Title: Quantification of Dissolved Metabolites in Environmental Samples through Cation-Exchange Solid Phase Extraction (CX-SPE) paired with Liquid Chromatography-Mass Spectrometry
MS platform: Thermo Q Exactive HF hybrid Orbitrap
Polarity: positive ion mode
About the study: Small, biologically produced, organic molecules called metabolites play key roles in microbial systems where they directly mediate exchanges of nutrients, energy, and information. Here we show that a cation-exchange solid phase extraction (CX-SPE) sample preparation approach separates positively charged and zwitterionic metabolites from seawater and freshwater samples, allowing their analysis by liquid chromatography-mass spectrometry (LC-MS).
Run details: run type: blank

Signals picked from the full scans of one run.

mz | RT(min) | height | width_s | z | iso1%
70.041 | 17.57 | 2.2e4 | 22 | - | -
120.081 | 17.57 | 1.6e4 | 11 | - | -
140.143 | 17.57 | 1.3e4 | 35 | - | -
144.081 | 17.59 | 2.4e4 | 9 | - | -
370.982 | 17.59 | 1.4e4 | 170 | - | -
134.097 | 17.59 | 1.4e4 | 10 | - | -
202.934 | 17.59 | 1.4e4 | 66 | - | -
266.915 | 17.60 | 1.9e4 | 118 | - | -
106.065 | 17.60 | 1.7e4 | 7 | - | -
84.081 | 17.60 | 1.6e4 | 27 | - | -
412.390 | 17.60 | 1.3e4 | 40 | - | -
113.046 | 17.62 | 1.5e4 | 37 | - | -
193.134 | 17.67 | 1.3e4 | 9 | - | -
136.076 | 17.69 | 1.3e4 | 71 | - | -
445.383 | 17.72 | 1.4e4 | 40 | - | -
223.977 | 17.72 | 1.3e4 | 15 | - | -
148.112 | 17.74 | 1.5e4 | 175 | - | -
61.068 | 17.78 | 3.9e4 | 391 | - | -
140.986 | 17.80 | 3.5e4 | 84 | - | -
184.920 | 17.80 | 1.8e4 | 387 | - | -
142.004 | 17.80 | 1.6e4 | 80 | - | -
449.905 | 17.82 | 1.8e4 | 66 | - | -
444.848 | 17.82 | 1.3e4 | 34 | - | -
108.081 | 17.82 | 1.3e4 | 32 | - | -
121.029 | 17.82 | 1.2e4 | 30 | - | -
80.948 | 17.83 | 3.7e4 | 403 | - | -
464.843 | 17.83 | 1.4e4 | 9 | - | -
101.026 | 17.83 | 1.3e4 | 16 | - | -
237.993 | 17.83 | 1.3e4 | 9 | - | -
179.990 | 17.87 | 4.4e4 | 424 | - | -
151.035 | 17.88 | 2.2e4 | 103 | - | -
224.100 | 17.88 | 1.4e4 | 29 | - | -
296.052 | 17.90 | 2.0e4 | 87 | - | -
123.007 | 17.91 | 1.4e4 | 15 | - | -
369.101 | 17.91 | 1.3e4 | 15 | - | -
142.098 | 17.91 | 1.2e4 | 48 | - | -
380.900 | 18.00 | 1.4e4 | 59 | - | -
318.112 | 18.01 | 1.4e4 | 5 | - | -
572.829 | 18.01 | 1.3e4 | 50 | - | -
346.982 | 18.03 | 1.5e4 | 160 | - | -
116.028 | 18.06 | 1.3e4 | 7 | - | -
150.091 | 18.06 | 1.2e4 | 18 | - | -
137.082 | 18.06 | 1.2e4 | 71 | - | -
162.054 | 18.19 | 1.4e4 | 124 | - | -
335.945 | 18.19 | 1.4e4 | 89 | - | -
304.175 | 18.31 | 1.4e4 | 43 | - | -
344.892 | 18.39 | 1.8e4 | 65 | - | -
315.971 | 18.39 | 1.3e4 | 23 | - | -
452.322 | 18.41 | 1.5e4 | 17 | - | -
101.026 | 18.41 | 1.3e4 | 48 | - | -
127.062 | 18.41 | 1.2e4 | 66 | - | -
222.879 | 18.43 | 1.2e4 | 11 | - | -
136.076 | 18.48 | 1.3e4 | 21 | - | -
115.095 | 18.53 | 1.3e4 | 68 | - | -
214.984 | 18.59 | 1.2e4 | 40 | - | -
288.290 | 18.61 | 1.3e4 | 48 | - | -
240.918 | 18.67 | 1.7e4 | 118 | - | -
251.978 | 18.67 | 1.6e4 | 64 | - | -
199.108 | 18.67 | 1.3e4 | 13 | - | -
460.824 | 18.67 | 1.2e4 | 46 | - | -
215.027 | 18.69 | 1.3e4 | 16 | - | -
143.082 | 18.71 | 1.6e4 | 109 | - | -
346.982 | 18.71 | 1.4e4 | 110 | - | -
144.113 | 18.71 | 1.3e4 | 84 | - | -
231.134 | 18.72 | 1.4e4 | 62 | - | -
152.047 | 18.72 | 1.3e4 | 57 | - | -
89.060 | 18.72 | 1.3e4 | 117 | - | -
94.546 | 18.80 | 1.2e4 | 20 | - | -
496.871 | 18.82 | 1.6e4 | 194 | - | -
312.276 | 18.84 | 1.4e4 | 48 | - | -
290.884 | 18.84 | 1.3e4 | 43 | - | -
268.250 | 18.85 | 1.6e4 | 166 | - | -
458.025 | 18.90 | 1.8e4 | 181 | - | -
202.934 | 18.92 | 1.4e4 | 91 | - | -
288.290 | 18.93 | 1.3e4 | 42 | - | -
223.977 | 19.00 | 1.5e4 | 42 | - | -
240.918 | 19.02 | 1.5e4 | 166 | - | -
375.937 | 19.03 | 5.8e4 | 379 | - | -
170.118 | 19.05 | 1.6e4 | 185 | - | -
362.023 | 19.07 | 1.6e4 | 133 | - | -
224.100 | 19.08 | 1.3e4 | 31 | - | -
199.108 | 19.08 | 1.3e4 | 24 | - | -
269.125 | 19.10 | 1.3e4 | 34 | - | -
94.546 | 19.12 | 1.6e4 | 27 | - | -
572.829 | 19.12 | 1.2e4 | 42 | - | -
134.118 | 19.20 | 1.4e4 | 27 | - | -
230.140 | 19.20 | 1.4e4 | 28 | - | -
61.061 | 19.21 | 4.5e4 | 419 | - | -
102.034 | 19.25 | 1.3e4 | 8 | - | -
522.825 | 19.25 | 1.3e4 | 25 | - | -
445.383 | 19.28 | 1.3e4 | 11 | - | -
151.097 | 19.31 | 1.5e4 | 173 | - | -
164.107 | 19.31 | 1.5e4 | 37 | - | -
163.029 | 19.31 | 1.3e4 | 13 | - | -
140.986 | 19.31 | 1.3e4 | 13 | - | -
227.128 | 19.31 | 1.3e4 | 52 | - | -
148.112 | 19.33 | 1.3e4 | 40 | - | -
142.098 | 19.34 | 1.7e4 | 50 | - | -
84.081 | 19.34 | 1.4e4 | 17 | - | -
70.041 | 19.36 | 1.5e4 | 49 | - | -
